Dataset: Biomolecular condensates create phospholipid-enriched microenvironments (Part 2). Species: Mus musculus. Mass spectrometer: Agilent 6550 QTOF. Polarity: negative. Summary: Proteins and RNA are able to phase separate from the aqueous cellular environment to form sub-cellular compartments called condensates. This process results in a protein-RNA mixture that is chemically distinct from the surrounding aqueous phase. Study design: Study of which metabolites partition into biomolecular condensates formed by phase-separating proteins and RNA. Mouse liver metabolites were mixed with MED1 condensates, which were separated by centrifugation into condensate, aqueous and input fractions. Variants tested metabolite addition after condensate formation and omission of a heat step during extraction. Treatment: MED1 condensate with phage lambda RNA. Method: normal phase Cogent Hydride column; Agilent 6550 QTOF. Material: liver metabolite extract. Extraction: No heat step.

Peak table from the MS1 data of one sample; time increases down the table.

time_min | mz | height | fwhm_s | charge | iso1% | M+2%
1.36 | 501.443 | 2.8e4 | 6 | - | - | -
1.36 | 585.535 | 2.4e4 | 30 | - | - | -
1.36 | 487.426 | 2.3e4 | 8 | - | - | -
1.36 | 543.489 | 2.2e4 | 16 | - | - | -
1.36 | 529.474 | 2.0e4 | 25 | - | - | -
1.36 | 326.027 | 1.9e4 | 6 | - | - | -
1.36 | 571.521 | 1.8e4 | 29 | - | - | -
1.37 | 317.036 | 2.6e4 | 6 | - | - | -
1.37 | 515.458 | 2.2e4 | 11 | - | - | -
1.37 | 557.505 | 1.9e4 | 28 | - | - | -
1.37 | 525.020 | 1.8e4 | 46 | - | - | -
1.37 | 275.023 | 1.8e4 | 16 | - | - | -
1.37 | 348.002 | 1.4e4 | 17 | - | - | -
1.39 | 599.477 | 4.6e4 | 4 | - | - | -
1.39 | 375.303 | 3.6e4 | 3 | - | - | -
1.39 | 471.202 | 3.0e4 | 5 | - | - | -
1.39 | 396.006 | 1.2e4 | 13 | - | - | -
1.41 | 356.139 | 4.1e4 | 6 | - | - | -
1.41 | 337.143 | 3.7e4 | 5 | - | - | -
1.41 | 390.241 | 3.5e4 | 7 | - | - | -
1.41 | 448.017 | 1.1e4 | 8 | - | - | -
1.41 | 616.024 | 1.0e4 | 7 | - | - | -
1.42 | 393.173 | 3.5e4 | 4 | - | - | -
1.42 | 397.332 | 2.5e4 | 4 | - | - | -
1.42 | 603.253 | 2.1e4 | 5 | - | - | -
1.42 | 527.318 | 1.4e4 | 25 | - | - | -
1.44 | 389.246 | 3.4e4 | 6 | - | - | -
1.44 | 138.020 | 3.4e4 | 5 | - | - | -
1.44 | 391.256 | 2.8e4 | 6 | - | - | -
1.44 | 403.001 | 1.9e4 | 14 | - | - | -
1.44 | 415.002 | 1.2e4 | 12 | - | - | -
1.44 | 443.009 | 1.2e4 | 16 | - | - | -
1.46 | 369.301 | 4.0e4 | 5 | - | - | -
1.46 | 355.285 | 3.8e4 | 4 | - | - | -
1.46 | 157.124 | 3.1e4 | 4 | - | - | -
1.46 | 442.212 | 2.2e4 | 5 | - | - | -
1.46 | 280.151 | 2.1e4 | 4 | - | - | -
1.46 | 367.244 | 1.9e4 | 4 | - | - | -
1.46 | 352.009 | 1.8e4 | 46 | - | - | -
1.46 | 307.004 | 1.6e4 | 38 | - | - | -
1.46 | 533.233 | 1.6e4 | 4 | - | - | -
1.46 | 225.001 | 1.4e4 | 27 | - | - | -
1.47 | 545.186 | 4.6e4 | 5 | - | - | -
1.47 | 535.246 | 4.5e4 | 9 | 1 | 38 | 41
1.47 | 309.171 | 4.1e4 | 4 | - | - | -
1.47 | 341.270 | 3.6e4 | 6 | - | - | -
1.47 | 327.254 | 3.5e4 | 6 | - | - | -
1.47 | 253.051 | 3.5e4 | 5 | - | - | -
1.47 | 213.056 | 2.0e4 | 5 | - | - | -
1.47 | 370.997 | 1.6e4 | 18 | - | - | -
1.47 | 262.998 | 1.5e4 | 13 | - | - | -
1.47 | 321.002 | 1.3e4 | 6 | - | - | -
1.47 | 271.000 | 1.2e4 | 6 | - | - | -
1.47 | 452.011 | 1.1e4 | 10 | - | - | -
1.49 | 313.238 | 3.7e4 | 8 | - | - | -
1.49 | 269.139 | 3.3e4 | 4 | - | - | -
1.49 | 299.223 | 2.3e4 | 5 | - | - | -
1.49 | 437.004 | 1.4e4 | 7 | - | - | -
1.49 | 299.004 | 1.2e4 | 19 | - | - | -
1.49 | 779.026 | 1.1e4 | 16 | - | - | -
1.49 | 530.021 | 1.1e4 | 16 | - | - | -
1.51 | 386.284 | 3.3e4 | 5 | - | - | -
1.51 | 426.216 | 2.7e4 | 11 | - | - | -
1.51 | 285.207 | 2.5e4 | 7 | - | - | -
1.51 | 599.491 | 1.9e4 | 4 | - | - | -
1.51 | 271.192 | 1.5e4 | 5 | - | - | -
1.52 | 208.989 | 4.4e4 | 5 | - | - | -
1.52 | 268.985 | 1.9e4 | 10 | - | - | -
1.52 | 415.175 | 1.5e4 | 4 | - | - | -
1.52 | 269.002 | 1.4e4 | 12 | - | - | -
1.52 | 301.042 | 1.4e4 | 4 | - | - | -
1.52 | 138.891 | 1.3e4 | 9 | - | - | -
1.52 | 365.009 | 1.3e4 | 23 | - | - | -
1.52 | 236.998 | 1.3e4 | 18 | - | - | -
1.52 | 270.005 | 1.2e4 | 9 | - | - | -
1.52 | 320.003 | 1.2e4 | 8 | - | - | -
1.52 | 218.008 | 1.1e4 | 7 | - | - | -
1.52 | 222.984 | 1.0e4 | 13 | - | - | -
1.54 | 108.902 | 4.6e4 | 24 | - | - | -
1.54 | 189.056 | 2.7e4 | 4 | - | - | -
1.54 | 385.005 | 2.1e4 | 33 | - | - | -
1.54 | 301.001 | 1.7e4 | 13 | - | - | -
1.54 | 320.996 | 1.7e4 | 9 | - | - | -
1.54 | 302.011 | 1.5e4 | 27 | - | - | -
1.54 | 641.599 | 1.5e4 | 12 | - | - | -
1.54 | 138.985 | 1.4e4 | 9 | - | - | -
1.54 | 416.088 | 1.4e4 | 17 | - | - | -
1.54 | 447.009 | 1.4e4 | 53 | - | - | -
1.54 | 809.028 | 1.1e4 | 14 | - | - | -
1.54 | 380.003 | 1.1e4 | 11 | - | - | -
1.54 | 793.027 | 1.1e4 | 11 | - | - | -
1.54 | 329.015 | 1.1e4 | 9 | - | - | -
1.54 | 819.027 | 1.1e4 | 12 | - | - | -
1.54 | 785.027 | 9.9e3 | 11 | - | - | -
1.56 | 437.138 | 4.4e4 | 6 | - | - | -
1.56 | 190.980 | 4.2e4 | 4 | - | - | -
1.56 | 436.282 | 4.1e4 | 11 | - | - | -
1.56 | 398.291 | 3.8e4 | 4 | - | - | -
1.56 | 218.965 | 2.4e4 | 35 | - | - | -
1.56 | 303.000 | 1.8e4 | 11 | - | - | -
